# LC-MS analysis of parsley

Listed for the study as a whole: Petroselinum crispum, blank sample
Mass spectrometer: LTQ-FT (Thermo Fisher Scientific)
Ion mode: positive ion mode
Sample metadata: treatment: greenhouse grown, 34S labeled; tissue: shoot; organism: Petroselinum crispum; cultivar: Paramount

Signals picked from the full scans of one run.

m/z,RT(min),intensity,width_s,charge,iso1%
799.2090,42.64,2.1e4,13,-,-
325.1130,42.67,3.4e4,5,-,-
643.3174,42.67,3.3e4,13,-,-
650.0670,42.67,2.9e4,7,-,-
344.1283,42.67,2.7e4,21,1,34
349.0895,42.67,2.6e4,17,-,-
534.1823,42.67,2.4e4,15,-,-
344.1393,42.67,2.3e4,19,-,-
346.1120,42.70,1.2e5,13,1,14
344.1164,42.70,6.9e4,13,1,12
672.2129,42.70,6.3e4,15,1,30
497.1818,42.70,5.6e4,15,1,27
843.2203,42.70,5.2e4,13,1,46
670.2180,42.70,3.8e4,11,-,-
481.2079,42.70,3.0e4,15,-,-
581.6076,42.70,2.9e4,17,-,-
550.2136,42.73,4.6e4,15,-,-
492.2443,42.73,4.6e4,15,1,26
581.6279,42.73,4.4e4,29,-,-
423.2047,42.73,4.2e4,15,-,-
462.1609,42.73,3.2e4,15,-,-
536.2343,42.73,2.7e4,13,-,-
535.2753,42.73,2.5e4,11,1,22
456.1866,42.76,1.2e5,15,1,22
473.2132,42.76,6.1e4,15,1,27
537.1244,42.76,3.8e4,19,1,32
437.2169,42.76,2.3e4,9,-,-
641.1719,42.79,5.8e4,11,1,27
503.3068,42.79,4.5e4,13,1,26
581.5928,42.79,2.3e4,6,-,-
899.2474,42.82,4.0e4,15,1,53
402.2632,42.82,3.5e4,17,1,23
642.2399,42.82,2.6e4,15,1,30
576.2293,42.82,2.5e4,15,1,25
445.1806,42.82,2.3e4,17,-,-
830.3819,42.82,2.2e4,9,1,36
430.3012,42.85,8.1e4,17,1,20
423.1994,42.85,4.8e4,15,-,-
848.3920,42.85,4.3e4,11,1,45
526.2467,42.85,2.7e4,10,-,-
490.2286,42.85,2.4e4,21,-,-
829.2192,42.88,9.7e4,14,1,45
612.2504,42.88,4.4e4,19,1,28
385.1858,42.88,3.8e4,16,1,23
541.3223,42.88,3.7e4,14,1,35
717.2605,42.88,2.5e4,14,1,37
443.1914,42.92,6.1e4,14,1,21
526.2317,42.92,3.7e4,31,-,-
425.0928,42.92,3.5e4,25,1,14
626.2461,42.92,3.0e4,10,1,36
480.4759,42.92,2.9e4,51,-,-
859.2151,42.92,2.7e4,12,1,39
547.2394,42.92,2.5e4,23,-,-
934.3930,42.92,2.4e4,12,1,51
341.1384,42.92,2.3e4,18,-,-
595.2239,42.92,2.2e4,18,-,-
653.2824,42.95,6.2e4,18,1,36
390.1761,42.95,5.2e4,16,-,-
581.6210,42.95,3.8e4,32,-,-
339.1076,42.95,3.1e4,16,1,18
581.6094,42.95,3.0e4,12,-,-
527.2288,42.98,7.6e4,14,1,16
471.2622,42.98,6.9e4,14,1,15
564.1927,42.98,3.9e4,27,-,-
586.2499,42.98,3.9e4,16,-,-
714.2609,42.98,2.3e4,14,1,38
720.2141,42.98,2.1e4,17,-,-
511.2547,43.02,3.0e4,16,-,-
462.2731,43.02,2.6e4,18,-,-
561.3121,43.02,2.6e4,18,1,33
472.1451,43.02,2.4e4,22,1,22
825.2099,43.02,2.3e4,16,1,44
633.2760,43.02,2.1e4,14,-,-
842.2362,43.05,4.9e4,14,1,36
249.0606,43.05,2.7e4,20,-,-
896.3774,43.08,6.9e4,14,1,50
467.2490,43.08,2.2e4,16,-,-
449.2384,43.11,1.0e5,14,1,25
892.3458,43.11,7.0e4,22,1,39
287.1853,43.11,4.8e4,14,-,-
460.2755,43.11,4.2e4,14,1,18
700.1728,43.11,3.6e4,14,1,22
591.3593,43.11,3.5e4,14,1,30
636.4173,43.11,2.2e4,12,-,-
551.1037,43.15,7.1e4,16,1,28
946.4870,43.15,3.8e4,12,1,43
526.2228,43.15,2.8e4,14,-,-
295.1024,43.18,4.4e4,22,1,13
942.4556,43.18,3.6e4,18,1,48
513.2545,43.18,3.2e4,14,-,-
1028.4930,43.18,3.2e4,12,1,46
581.6120,43.18,3.0e4,14,-,-
566.2811,43.18,3.0e4,16,1,25
458.1761,43.18,2.5e4,16,-,-
650.0343,43.18,2.5e4,16,-,-
613.9193,43.18,2.2e4,49,-,-
565.1558,43.18,2.1e4,12,-,-
445.2070,43.25,4.5e4,34,1,21
438.2335,43.25,2.2e4,15,-,-
283.1541,43.29,4.6e4,23,1,20
581.1505,43.32,1.0e5,14,1,25
784.4547,43.32,4.9e4,12,1,37
704.2558,43.32,3.0e4,14,1,38
499.1813,43.32,2.5e4,14,1,34
526.2489,43.36,3.9e4,24,-,-
606.2397,43.36,3.7e4,12,1,30
681.3697,43.36,2.5e4,16,1,40
639.1560,43.36,2.3e4,12,1,37
716.4066,43.36,2.2e4,14,1,45
1000.4409,43.42,3.4e4,14,1,54
581.6458,43.42,2.9e4,14,-,-
650.0654,43.42,2.7e4,21,-,-
738.3766,43.42,2.3e4,16,1,41
613.9578,43.42,2.3e4,18,-,-
610.2346,43.46,6.4e4,23,1,34
411.1287,43.46,4.0e4,16,1,20
699.2811,43.46,3.2e4,12,1,52
827.2252,43.46,3.1e4,12,1,46
1128.4142,43.46,2.3e4,12,1,55
393.1181,43.46,2.2e4,16,-,-
369.1182,43.49,1.1e5,20,1,21
404.1553,43.49,1.1e5,18,1,19
429.1393,43.49,7.9e4,16,1,20
341.1384,43.49,4.0e4,16,1,23
406.2438,43.49,3.7e4,15,-,-
1058.4250,43.49,3.5e4,12,1,65
482.2238,43.49,2.5e4,14,1,23
780.2931,43.49,2.4e4,14,1,35
1042.4871,43.49,2.3e4,12,1,51
377.1808,43.49,2.2e4,14,-,-
395.1914,43.52,4.6e4,17,1,20
861.4343,43.52,4.4e4,47,1,37
412.2179,43.52,3.1e4,15,1,23
643.3178,43.55,8.7e4,21,-,-
979.2737,43.55,4.8e4,11,1,38
660.3448,43.55,3.2e4,19,1,28
372.2413,43.55,2.2e4,15,-,-
548.3103,43.59,1.1e5,13,1,25
344.2100,43.59,8.3e4,15,1,14
541.2083,43.59,7.8e4,15,1,22
467.2311,43.59,3.2e4,15,-,-
551.1402,43.59,2.7e4,13,-,-
650.0804,43.59,2.5e4,9,-,-
526.2610,43.59,2.4e4,9,-,-
475.2178,43.62,5.2e4,19,1,19
697.2448,43.62,4.5e4,13,1,43
695.2491,43.62,3.2e4,11,1,32
525.2343,43.62,2.9e4,13,-,-
309.1728,43.62,2.5e4,9,-,-
616.2607,43.65,5.9e4,15,1,36
441.2333,43.65,3.7e4,15,1,27
464.1766,43.65,3.2e4,15,1,17
858.3774,43.65,3.1e4,15,1,42
613.9401,43.65,3.0e4,25,-,-
736.7215,43.65,2.5e4,21,-,-
552.5454,43.65,2.3e4,25,-,-
644.3211,43.65,2.2e4,23,-,-
480.4768,43.65,2.2e4,29,-,-
437.1786,43.68,1.1e5,17,1,16
540.2447,43.68,7.2e4,17,1,36
526.2219,43.68,3.8e4,24,-,-
641.1723,43.68,3.6e4,13,1,27
650.0371,43.68,3.5e4,11,-,-
547.3333,43.68,3.2e4,13,1,33
613.9238,43.68,3.1e4,23,-,-
653.2825,43.68,2.9e4,19,-,-
480.4621,43.68,2.7e4,6,-,-
638.2300,43.68,2.5e4,15,1,33
876.4448,43.68,2.4e4,35,1,37
421.2047,43.68,2.3e4,17,-,-
552.5329,43.68,2.2e4,36,-,-
307.1025,43.71,1.0e5,17,1,13
444.2806,43.71,8.7e4,17,1,20
581.6178,43.71,4.2e4,13,-,-
526.2309,43.71,4.0e4,13,-,-
450.1974,43.71,3.7e4,23,1,28
480.4683,43.71,2.9e4,19,-,-
690.6784,43.71,2.8e4,25,-,-
580.3368,43.71,2.5e4,13,-,-
463.2179,43.71,2.2e4,13,-,-
515.2888,43.75,3.9e4,16,-,-
433.1709,43.75,3.1e4,16,1,24
595.1666,43.75,2.8e4,15,-,-
425.0928,43.75,2.6e4,56,-,-
859.4176,43.75,2.3e4,29,1,55
488.1668,43.75,2.2e4,19,-,-
622.3652,43.78,9.7e4,16,1,25
571.2555,43.78,7.3e4,14,1,20
581.5982,43.78,2.9e4,12,-,-
526.2108,43.78,2.9e4,14,-,-
555.2814,43.78,2.6e4,12,-,-
650.0182,43.78,2.5e4,12,-,-
476.1765,43.78,2.5e4,23,-,-
613.9077,43.78,2.3e4,12,-,-
736.6829,43.78,2.1e4,10,-,-
537.3275,43.81,4.1e4,39,1,26
614.2660,43.81,2.2e4,20,-,-
652.4121,43.84,1.0e5,14,1,31
436.2181,43.84,3.5e4,20,-,-
479.2741,43.84,2.7e4,10,-,-
